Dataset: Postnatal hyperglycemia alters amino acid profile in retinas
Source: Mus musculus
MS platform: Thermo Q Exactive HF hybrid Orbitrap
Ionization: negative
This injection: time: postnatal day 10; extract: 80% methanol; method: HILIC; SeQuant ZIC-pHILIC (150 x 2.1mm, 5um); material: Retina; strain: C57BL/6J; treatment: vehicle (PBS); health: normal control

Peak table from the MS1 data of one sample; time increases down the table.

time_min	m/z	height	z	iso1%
7.10	105.0445	1.2e5	-	-
7.10	134.0347	1.2e5	-	-
7.10	130.0398	1.1e5	-	-
7.10	108.0191	1.1e5	-	-
7.10	90.0099	1.1e5	-	-
7.10	115.0195	1.1e5	-	-
7.10	189.0772	1.0e5	-	-
7.10	177.0771	1.0e5	-	-
7.10	172.0617	9.7e4	-	-
7.10	190.0724	9.3e4	-	-
7.10	216.0884	9.3e4	-	-
7.10	124.0503	9.3e4	-	-
7.10	118.0398	9.2e4	-	-
7.10	213.0886	8.3e4	-	-
7.10	184.0618	8.0e4	-	-
7.10	173.0823	7.9e4	-	-
7.10	149.0457	7.9e4	-	-
7.10	95.0239	7.9e4	-	-
7.10	162.0661	7.3e4	-	-
7.10	162.0773	7.3e4	-	-
7.10	198.0775	7.1e4	-	-
7.10	123.0551	6.7e4	-	-
7.10	138.0661	6.6e4	-	-
7.10	200.0932	6.3e4	-	-
7.10	158.0461	6.3e4	-	-
7.10	210.0775	6.2e4	-	-
7.10	146.0712	6.1e4	-	-
7.10	204.0872	5.8e4	-	-
7.10	202.0725	5.7e4	-	-
7.10	161.0822	5.5e4	-	-
7.10	134.0712	5.4e4	-	-
7.10	88.7921	5.1e4	-	-
7.10	160.0505	5.0e4	-	-
7.10	154.0611	4.9e4	-	-
7.10	225.0888	4.7e4	-	-
7.10	239.1044	4.3e4	-	-
7.10	905.0603	4.3e4	-	-
7.10	211.0729	4.3e4	-	-
7.10	135.0660	4.1e4	-	-
7.10	353.5425	3.9e4	-	-
7.10	88.3857	3.5e4	-	-
7.10	117.0194	3.1e4	-	-
7.10	133.0394	2.9e4	-	-
7.13	88.7927	7.4e4	-	-
7.13	89.2541	5.8e4	-	-
7.13	235.0816	3.1e4	-	-
7.13	298.0234	2.8e4	-	-
7.15	146.0447	1.7e5	-	-
7.15	337.0153	1.1e5	-	-
7.15	76.9688	9.8e4	-	-
7.15	161.0444	7.7e4	-	-
7.15	211.0079	5.3e4	-	-
7.15	366.9627	3.6e4	-	-
7.15	124.0004	3.1e4	-	-
7.15	185.1537	2.6e4	-	-
7.15	225.9614	2.0e4	-	-
7.17	82.0398	1.1e5	-	-
7.17	111.0551	7.4e4	-	-
7.17	173.9564	5.1e4	-	-
7.17	99.0075	4.2e4	-	-
7.17	190.9877	4.1e4	-	-
7.17	262.9770	3.8e4	-	-
7.17	127.0501	3.0e4	-	-
7.17	247.0442	2.4e4	-	-
7.19	154.9462	4.7e4	-	-
7.19	194.9389	3.9e4	-	-
7.19	302.9696	3.6e4	-	-
7.19	260.0958	3.1e4	-	-
7.19	168.0489	2.5e4	-	-
7.19	194.8677	2.0e4	-	-
7.19	278.0699	1.7e4	-	-
7.21	220.0081	1.3e5	-	-
7.21	166.9563	5.2e4	-	-
7.21	236.9975	4.4e4	-	-
7.21	104.0421	3.7e4	-	-
7.21	198.0259	2.8e4	-	-
7.21	284.2676	2.3e4	-	-
7.23	152.0011	1.6e5	1	5
7.23	162.9590	5.9e4	-	-
7.23	228.9312	3.6e4	-	-
7.23	156.9420	2.7e4	-	-
7.23	237.0877	2.5e4	-	-
7.23	241.9901	2.2e4	-	-
7.23	126.0297	1.8e4	-	-
7.26	188.9384	5.8e4	-	-
7.26	329.0850	2.5e4	-	-
7.26	184.9669	2.1e4	-	-
7.26	206.0459	2.1e4	-	-
7.28	313.9306	5.9e4	-	-
7.28	125.8991	4.8e4	-	-
7.28	122.9663	4.6e4	-	-
7.28	235.0388	3.9e4	-	-
7.28	125.8979	3.6e4	-	-
7.28	215.0642	2.2e4	-	-
7.28	198.9533	2.2e4	-	-
7.28	134.9719	2.0e4	-	-
7.28	165.0770	1.8e4	-	-
7.30	123.9008	1.3e5	-	-
7.30	101.9796	5.1e4	-	-
7.30	207.9443	2.8e4	-	-
7.30	146.9321	2.3e4	-	-
7.32	254.0149	6.9e4	1	10
7.32	237.9497	2.6e4	-	-
7.32	186.9575	2.4e4	-	-
7.34	89.0080	1.3e5	-	-
7.34	329.0476	3.7e4	-	-
7.34	94.9960	3.3e4	-	-
7.34	236.9525	3.3e4	1	23
7.34	201.1123	2.1e4	-	-
7.36	116.0341	1.1e5	-	-
7.36	231.9429	5.8e4	-	-
7.36	130.1126	4.7e4	-	-
7.36	225.9259	4.1e4	-	-
7.36	148.9690	3.8e4	-	-
7.36	374.0328	3.0e4	-	-
7.36	437.0281	2.8e4	-	-
7.36	236.9792	2.5e4	-	-
7.36	165.0311	2.4e4	-	-
7.36	147.9618	2.1e4	-	-
7.36	316.9207	2.1e4	-	-
7.36	339.9268	1.9e4	-	-
7.39	189.0031	1.0e5	1	6
7.39	130.1133	4.8e4	-	-
7.39	184.0717	4.7e4	-	-
7.39	209.9483	4.4e4	-	-
7.39	294.0938	3.2e4	-	-
7.39	273.0758	2.8e4	-	-
7.39	256.0669	2.3e4	-	-
7.39	213.0121	2.2e4	-	-
7.39	251.9993	2.1e4	-	-
7.41	236.0042	1.0e5	1	9
7.41	150.9199	6.2e4	-	-
7.41	124.9828	5.5e4	-	-
7.41	196.0718	4.5e4	-	-
7.41	136.0999	4.0e4	-	-
7.41	152.9181	3.3e4	-	-
7.41	146.9331	2.3e4	-	-
7.44	328.0994	2.9e4	-	-
7.46	145.0508	1.0e5	-	-
7.46	231.0979	5.7e4	-	-
7.46	158.1174	5.4e4	-	-
7.46	157.0509	3.9e4	-	-
7.46	130.0586	3.8e4	-	-
7.46	620.1321	2.6e4	-	-
7.46	350.0813	1.8e4	-	-
7.48	352.0507	1.4e5	1	10
7.48	533.1851	6.0e4	-	-
7.48	411.1266	5.5e4	1	22
7.48	331.0659	4.4e4	-	-
7.48	93.0176	3.9e4	-	-
7.48	357.0888	3.7e4	-	-
7.48	449.1158	2.5e4	-	-
7.48	348.0908	1.9e4	-	-
7.48	161.0080	1.8e4	-	-
7.48	227.2009	1.7e4	-	-
7.51	89.0078	1.2e5	-	-
7.51	135.0011	6.9e4	-	-
7.51	423.0901	2.9e4	-	-
7.53	89.0380	6.3e4	-	-
7.53	191.0300	5.9e4	-	-
7.53	150.0161	3.4e4	-	-
7.53	96.9836	2.6e4	-	-
7.56	158.1175	1.0e5	1	10
7.56	204.0868	9.6e4	-	-
7.56	143.0702	3.1e4	-	-
7.56	322.1137	1.7e4	-	-
7.58	386.1203	1.1e5	1	15
7.58	176.0553	4.2e4	-	-
7.58	478.1611	3.6e4	-	-
7.58	129.0312	3.1e4	-	-
7.61	136.0271	1.4e5	1	9
7.61	135.0580	1.1e5	-	-
7.61	135.0024	4.7e4	-	-
7.61	352.0586	3.2e4	-	-
7.61	222.8601	2.7e4	-	-
7.61	281.0883	2.7e4	-	-
7.61	739.2736	2.6e4	-	-
7.61	307.0655	2.3e4	-	-
7.61	905.0556	2.0e4	-	-
7.61	492.1712	2.0e4	-	-
7.61	665.1998	1.9e4	-	-
7.61	418.0976	1.9e4	-	-
7.61	353.5446	1.9e4	-	-
7.61	266.7579	1.7e4	-	-
7.63	279.3429	1.7e4	-	-
7.63	186.9986	1.7e4	-	-
7.65	202.1076	1.6e5	1	12
7.65	160.0968	1.1e5	1	8
7.65	128.0076	1.1e5	-	-
7.65	237.0910	5.8e4	-	-
7.65	267.3117	4.2e4	-	-
7.65	220.1183	3.3e4	-	-
7.65	222.8577	3.3e4	-	-
7.65	307.1046	3.0e4	-	-
7.65	365.0496	2.1e4	-	-
7.65	357.1050	1.8e4	-	-
7.68	738.2711	6.8e4	-	-
7.68	128.0608	5.8e4	-	-
7.68	91.0388	5.5e4	-	-
7.68	93.0177	4.1e4	-	-
7.68	323.0306	3.5e4	-	-
7.68	664.1969	2.4e4	-	-
7.68	157.1314	1.8e4	-	-
7.70	145.0508	1.3e5	-	-
7.70	137.0232	1.1e5	-	-
7.70	131.0350	9.7e4	-	-
7.70	133.0507	6.7e4	-	-
7.70	139.0501	6.1e4	-	-
7.70	159.0666	5.0e4	-	-
7.70	157.0508	4.8e4	-	-
7.70	130.0400	3.7e4	-	-
7.70	147.0664	3.1e4	-	-
7.70	172.0618	2.9e4	-	-
7.70	90.0085	2.7e4	-	-
7.70	173.0822	2.7e4	-	-
7.70	216.0882	2.3e4	-	-
7.70	187.0611	1.8e4	-	-
7.72	135.0589	7.8e4	-	-
7.72	390.1337	3.0e4	-	-
7.72	266.9162	2.2e4	-	-
7.72	118.9170	2.1e4	-	-
7.72	233.1540	1.9e4	-	-
7.74	253.0494	7.0e4	-	-
7.74	558.1398	3.9e4	-	-
7.74	302.0000	2.9e4	-	-
7.74	267.2312	2.0e4	-	-
7.74	372.0792	2.0e4	-	-
7.77	280.0858	5.1e4	-	-
7.77	125.8978	2.5e4	-	-
7.77	385.1555	2.0e4	-	-
7.77	122.9923	1.8e4	-	-
7.79	825.2181	4.2e4	1	56
7.79	303.0496	2.6e4	-	-
7.81	94.9961	3.6e4	-	-
7.81	130.0498	1.9e4	-	-
7.81	131.0337	1.9e4	-	-
7.83	394.9855	9.4e4	1	11
7.83	384.1522	8.9e4	-	-
7.83	412.1107	8.2e4	1	13
7.83	455.1529	6.7e4	1	22
7.83	388.1361	5.3e4	-	-
7.83	140.9851	4.4e4	-	-
7.83	163.0615	4.3e4	-	-
7.83	182.0119	3.3e4	-	-
7.83	149.0458	3.0e4	-	-
7.83	130.1134	2.8e4	-	-
7.83	159.0666	2.6e4	-	-
7.83	652.2332	2.5e4	-	-
7.83	847.1992	1.8e4	-	-
7.86	579.1187	2.1e4	-	-
7.88	306.0573	1.3e5	-	-
7.88	232.9239	1.2e5	-	-
7.88	134.0460	8.5e4	-	-
7.88	146.9647	8.1e4	-	-
7.88	329.0475	4.3e4	-	-
7.88	243.0617	4.2e4	-	-
7.88	130.0586	3.0e4	-	-
7.88	406.1339	2.2e4	-	-
7.90	414.1263	7.3e4	1	14
7.90	89.0077	5.9e4	-	-
7.90	89.0381	5.5e4	-	-
7.93	217.8351	9.2e4	-	-
7.93	82.0286	3.4e4	-	-
7.93	318.7368	3.3e4	-	-
7.93	220.0277	1.9e4	-	-
7.96	192.0326	1.1e5	-	-
7.96	188.9044	7.4e4	-	-
7.96	199.0715	6.0e4	-	-
7.96	116.9273	5.2e4	-	-
7.96	93.0177	3.7e4	-	-
7.96	493.1453	3.6e4	1	24
7.96	94.9958	3.5e4	-	-
7.96	317.9950	2.9e4	-	-
7.96	194.9049	1.7e4	-	-
7.98	98.0235	1.2e5	-	-
7.98	320.1611	4.4e4	1	24
7.98	91.0388	3.7e4	-	-
7.98	146.0137	2.7e4	-	-
7.98	231.0228	2.6e4	-	-
7.98	471.1631	2.5e4	1	26
7.98	206.8364	2.0e4	-	-
7.98	84.0443	1.7e4	-	-
8.01	316.7386	8.3e4	-	-
8.01	306.0575	5.1e4	-	-
8.01	146.9648	4.4e4	-	-
8.01	244.0311	2.0e4	-	-
8.04	224.8027	4.2e4	-	-
8.04	100.0392	3.8e4	-	-
8.04	149.0422	3.1e4	-	-
8.04	148.0759	3.0e4	-	-
8.04	104.0341	2.6e4	-	-
8.04	226.8006	2.3e4	-	-
8.04	232.0254	2.2e4	-	-
8.04	162.0760	2.2e4	-	-
8.04	168.0268	2.0e4	-	-
8.06	203.0668	1.4e5	1	9
8.06	116.0341	1.3e5	-	-
8.06	337.0439	1.0e5	1	13
8.06	322.0086	9.7e4	-	-
8.06	320.0107	7.5e4	-	-
8.06	74.0235	5.6e4	-	-
8.06	203.1333	5.0e4	-	-
8.06	188.0354	4.0e4	-	-
8.06	180.0085	2.8e4	-	-
8.06	284.0885	2.5e4	-	-
8.08	374.1154	5.8e4	1	15
8.08	393.0721	4.4e4	-	-
8.08	156.0522	4.2e4	-	-
8.08	153.0531	4.2e4	-	-
8.08	286.0864	4.0e4	-	-
8.08	204.0789	3.7e4	-	-
8.08	173.0557	2.8e4	-	-
8.08	142.0650	2.6e4	-	-
8.08	655.2270	2.2e4	-	-
8.08	140.0705	2.1e4	-	-
8.08	201.1235	2.1e4	-	-
8.08	288.0599	2.0e4	-	-
8.08	318.9317	2.0e4	-	-
8.08	372.1174	2.0e4	-	-
8.08	328.0225	1.8e4	-	-
8.12	407.1722	1.2e5	1	26
8.12	338.0727	1.1e5	1	12
8.12	298.9562	8.6e4	-	-
8.12	148.0098	5.2e4	-	-
8.12	351.0629	5.0e4	-	-
8.12	451.1362	3.7e4	1	24
8.12	414.1702	3.6e4	-	-
8.12	263.0339	3.1e4	-	-
8.12	352.1334	3.0e4	-	-
8.12	289.0860	2.8e4	-	-
8.12	272.9717	2.3e4	-	-
8.12	259.0397	2.2e4	-	-
8.12	185.0808	1.8e4	-	-
8.12	79.9562	1.7e4	-	-
8.14	116.0494	9.2e4	-	-
8.14	215.0223	6.3e4	-	-
8.14	174.0160	4.6e4	-	-
8.14	315.0389	3.8e4	-	-
8.14	320.0619	2.6e4	-	-
8.16	209.9682	4.6e4	-	-
8.16	203.1353	3.8e4	-	-
8.16	125.9896	3.0e4	-	-
8.16	358.9871	3.0e4	-	-
8.16	148.0108	3.0e4	-	-
8.16	216.0982	2.0e4	-	-
8.16	396.0973	1.8e4	-	-
8.16	106.9796	1.7e4	-	-
8.18	293.1140	6.2e4	1	18
8.18	259.1296	6.1e4	-	-
8.18	189.0858	4.3e4	-	-
8.18	125.0150	3.9e4	-	-
8.18	93.0177	3.4e4	-	-
8.18	299.0075	2.4e4	-	-
8.18	124.9656	1.9e4	-	-
8.18	146.9723	1.7e4	-	-
8.20	377.0483	1.5e5	1	11
8.20	340.0704	1.1e5	1	16
8.20	135.0301	8.7e4	-	-
8.20	322.0599	2.8e4	-	-
8.20	395.1093	2.6e4	-	-
8.20	377.0986	2.4e4	-	-
8.20	207.0031	1.8e4	-	-
8.23	265.0567	8.7e4	1	11
8.23	277.0244	5.1e4	-	-
8.23	381.0674	4.4e4	-	-
8.23	331.0285	2.6e4	-	-
8.23	346.0846	2.3e4	-	-
8.23	136.0392	2.1e4	-	-
8.25	132.0555	1.7e5	1	8
8.25	145.0508	1.3e5	-	-
8.25	131.0351	1.1e5	-	-
8.25	186.0776	7.1e4	-	-
8.25	133.0508	6.8e4	-	-
8.25	120.0555	5.9e4	-	-
8.25	159.0665	5.2e4	-	-
8.25	122.0347	5.1e4	-	-
8.25	157.0509	5.0e4	-	-
8.25	121.0395	4.7e4	-	-
8.25	446.1679	4.6e4	1	30
8.25	134.0348	4.4e4	-	-
8.25	175.0616	4.4e4	-	-
8.25	147.0664	4.2e4	-	-
8.25	118.0398	3.8e4	-	-
8.25	177.0771	3.6e4	-	-
8.25	124.0504	3.4e4	-	-
8.25	130.0398	3.4e4	-	-
8.25	138.0661	3.2e4	-	-
8.25	190.0725	3.1e4	-	-
8.25	162.0662	3.1e4	-	-
8.25	198.0777	2.9e4	-	-
8.25	172.0619	2.8e4	-	-
8.25	203.0306	2.7e4	-	-
8.25	225.0887	2.7e4	-	-
8.25	90.0086	2.5e4	-	-
8.25	202.0727	2.3e4	-	-
8.25	146.0712	2.3e4	-	-
8.25	216.0883	2.1e4	-	-
8.25	144.0556	2.1e4	-	-
8.25	214.0726	1.9e4	-	-
8.25	135.0664	1.9e4	-	-
